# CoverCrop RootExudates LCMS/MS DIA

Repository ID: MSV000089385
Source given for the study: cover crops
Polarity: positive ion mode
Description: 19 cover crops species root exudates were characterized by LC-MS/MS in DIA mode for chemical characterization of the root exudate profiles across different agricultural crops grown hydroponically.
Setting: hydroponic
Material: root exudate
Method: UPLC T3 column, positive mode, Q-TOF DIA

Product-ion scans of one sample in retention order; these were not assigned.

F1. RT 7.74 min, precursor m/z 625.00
# m/e	I (%)
399.199	100
329.136	62
400.202	19
105.034	16
330.139	10
300.269	7
323.147	6
211.112	6
141.070	6
343.136	5
493.340	5
169.101	5
154.077	5
153.070	5

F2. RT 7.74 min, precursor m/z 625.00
# m/e	I (%)
399.199	100
329.136	29
400.203	19
105.034	8
335.163	7
300.269	6
343.137	5
215.107	5
330.140	5
200.083	5
211.112	5
268.264	4
312.268	4
299.200	4

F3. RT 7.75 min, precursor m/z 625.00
# m/e	I (%)
399.199	100
335.162	27
200.083	20
400.203	19
215.107	15
329.136	14
185.060	11
268.264	10
300.269	6
336.165	6
209.096	5
211.111	5
343.137	5
128.062	5

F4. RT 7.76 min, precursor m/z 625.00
# m/e	I (%)
399.199	100
335.162	95
200.083	67
215.107	48
185.060	36
336.166	20
400.203	19
268.264	18
128.062	11
201.087	9
209.096	9
165.070	8
216.110	7
493.341	7

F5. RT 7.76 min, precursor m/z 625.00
# m/e	I (%)
335.162	100
200.083	77
215.107	55
185.060	41
399.199	40
336.165	23
201.087	11
268.264	11
128.062	10
216.110	9
400.203	7
493.340	5
186.063	5
209.096	5

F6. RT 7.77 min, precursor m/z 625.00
# m/e	I (%)
335.162	100
200.084	92
215.107	62
185.060	52
399.199	21
336.165	19
201.087	14
128.062	12
216.110	10
186.063	7
268.264	7
199.076	6
302.304	6
157.065	5

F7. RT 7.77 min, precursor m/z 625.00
# m/e	I (%)
335.161	100
200.083	70
215.107	49
185.060	42
336.165	19
128.062	10
399.199	10
216.110	8
201.087	7
186.064	6
199.076	5
302.305	5
157.065	4
129.069	4

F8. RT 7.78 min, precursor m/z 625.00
# m/e	I (%)
335.162	100
200.084	69
215.107	41
185.060	34
336.166	19
201.087	9
128.062	8
216.110	7
399.199	6
186.063	4
199.075	4
302.305	4
597.360	3
157.065	3

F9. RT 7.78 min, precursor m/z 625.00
# m/e	I (%)
335.162	100
200.083	78
215.107	56
185.060	42
336.165	24
201.087	11
128.062	10
597.360	9
216.110	9
399.199	8
186.063	5
199.076	5
302.304	5
211.112	4

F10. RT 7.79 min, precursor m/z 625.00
# m/e	I (%)
335.162	100
200.084	71
215.107	52
185.060	36
336.166	21
597.361	14
399.199	12
128.063	10
201.087	10
299.201	8
216.110	8
211.112	7
327.142	6
329.137	6

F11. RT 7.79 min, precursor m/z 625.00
# m/e	I (%)
335.161	100
200.083	65
215.107	51
185.060	34
399.199	29
329.136	24
597.360	23
299.201	20
336.165	19
211.112	15
327.142	15
351.157	13
128.062	13
300.269	11

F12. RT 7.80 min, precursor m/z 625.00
# m/e	I (%)
335.161	100
399.198	91
329.136	90
200.083	64
215.106	51
299.200	50
351.157	50
327.141	49
597.359	38
211.112	37
185.060	31
268.263	28
300.268	27
481.287	24

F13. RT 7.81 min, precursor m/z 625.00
# m/e	I (%)
268.264	100
399.199	91
329.136	90
351.157	51
327.142	47
299.201	36
211.112	31
481.287	29
335.162	28
300.269	23
155.085	19
200.083	19
269.267	18
215.106	16

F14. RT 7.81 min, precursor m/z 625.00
# m/e	I (%)
268.264	100
399.198	35
329.136	31
269.267	18
351.157	17
327.142	17
481.287	13
211.112	11
299.201	10
300.269	9
155.085	7
400.202	7
330.140	5
312.269	5

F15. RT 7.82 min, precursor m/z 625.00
# m/e	I (%)
268.264	100
269.267	19
399.199	16
329.136	13
351.157	8
327.141	7
481.288	7
211.112	6
300.269	5
299.201	5
312.269	3
289.115	3
329.317	3
155.085	3

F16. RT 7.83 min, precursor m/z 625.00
# m/e	I (%)
268.264	100
269.267	18
294.186	16
289.115	9
211.112	8
300.269	7
295.133	6
299.200	6
312.269	5
399.199	5
617.127	4
295.186	4
433.223	4
453.116	4

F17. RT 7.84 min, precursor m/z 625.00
# m/e	I (%)
268.264	100
294.186	41
289.115	18
211.112	17
269.267	17
300.269	12
295.132	11
299.201	10
295.186	10
312.269	10
314.284	8
617.125	7
453.116	7
463.266	6

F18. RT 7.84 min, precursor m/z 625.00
# m/e	I (%)
268.264	100
294.186	94
211.112	44
289.115	34
394.273	27
300.268	23
299.201	23
295.187	23
295.133	22
312.269	20
353.172	19
269.267	18
314.284	16
463.265	14

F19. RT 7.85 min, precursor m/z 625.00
# m/e	I (%)
294.186	100
268.264	63
211.111	60
394.273	51
353.172	41
289.115	37
329.136	34
300.269	32
299.200	29
295.186	26
312.268	25
295.132	23
351.157	22
314.283	19

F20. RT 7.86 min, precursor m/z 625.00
# m/e	I (%)
294.186	100
329.136	93
353.173	91
211.112	87
394.273	85
310.181	58
300.268	48
268.264	45
351.158	42
289.114	42
299.200	40
312.269	37
527.326	31
399.199	30

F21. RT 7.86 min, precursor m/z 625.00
# m/e	I (%)
310.180	100
329.136	79
353.172	60
211.112	50
264.175	43
394.273	41
294.186	31
311.182	28
399.199	28
300.269	28
227.096	27
351.158	24
299.200	23
155.086	22

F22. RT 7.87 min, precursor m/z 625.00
# m/e	I (%)
310.181	100
264.175	45
360.269	35
329.137	33
345.245	25
311.183	24
227.095	24
353.173	23
292.170	20
195.104	19
211.112	18
399.199	16
332.162	15
194.097	14

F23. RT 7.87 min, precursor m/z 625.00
# m/e	I (%)
310.180	100
360.268	62
264.175	46
345.245	45
227.094	24
311.183	23
292.170	22
195.104	20
332.162	17
361.271	17
329.136	16
194.097	15
399.199	14
346.248	12

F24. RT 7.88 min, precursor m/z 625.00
# m/e	I (%)
310.181	100
360.269	94
345.245	69
264.175	50
361.272	27
227.094	25
311.184	24
292.170	23
195.104	22
346.248	18
332.162	18
194.096	16
263.166	15
399.199	14

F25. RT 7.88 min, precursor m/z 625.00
# m/e	I (%)
360.269	100
310.181	88
345.245	78
264.175	47
361.272	31
227.095	23
311.184	22
292.170	22
195.104	21
346.249	20
332.163	17
263.167	16
194.097	15
399.199	12

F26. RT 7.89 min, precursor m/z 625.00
# m/e	I (%)
360.269	100
310.181	83
345.245	77
264.175	44
361.272	32
227.094	22
346.248	20
311.184	20
292.170	20
195.104	19
263.167	17
332.163	15
194.097	15
399.199	10

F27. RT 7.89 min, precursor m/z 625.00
# m/e	I (%)
360.268	100
310.180	83
345.245	72
264.174	41
361.272	30
409.183	21
227.094	19
346.248	19
292.170	18
311.183	18
195.104	17
263.166	15
321.146	15
194.096	13

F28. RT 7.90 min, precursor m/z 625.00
# m/e	I (%)
360.269	100
310.181	85
345.245	67
321.146	66
409.183	40
264.175	40
361.272	27
227.095	19
195.104	18
346.249	18
311.184	17
292.170	17
563.376	15
263.167	14

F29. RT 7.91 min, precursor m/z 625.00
# m/e	I (%)
321.146	100
360.268	35
310.180	31
409.183	28
345.245	23
322.150	20
299.166	18
264.175	16
563.376	12
361.272	10
195.105	8
227.095	8
609.157	7
311.184	6

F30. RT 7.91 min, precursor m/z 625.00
# m/e	I (%)
321.147	100
299.165	26
409.183	20
322.150	17
360.269	14
563.376	13
310.181	12
345.245	9
264.175	8
609.158	6
300.169	5
195.105	4
211.075	4
227.097	4
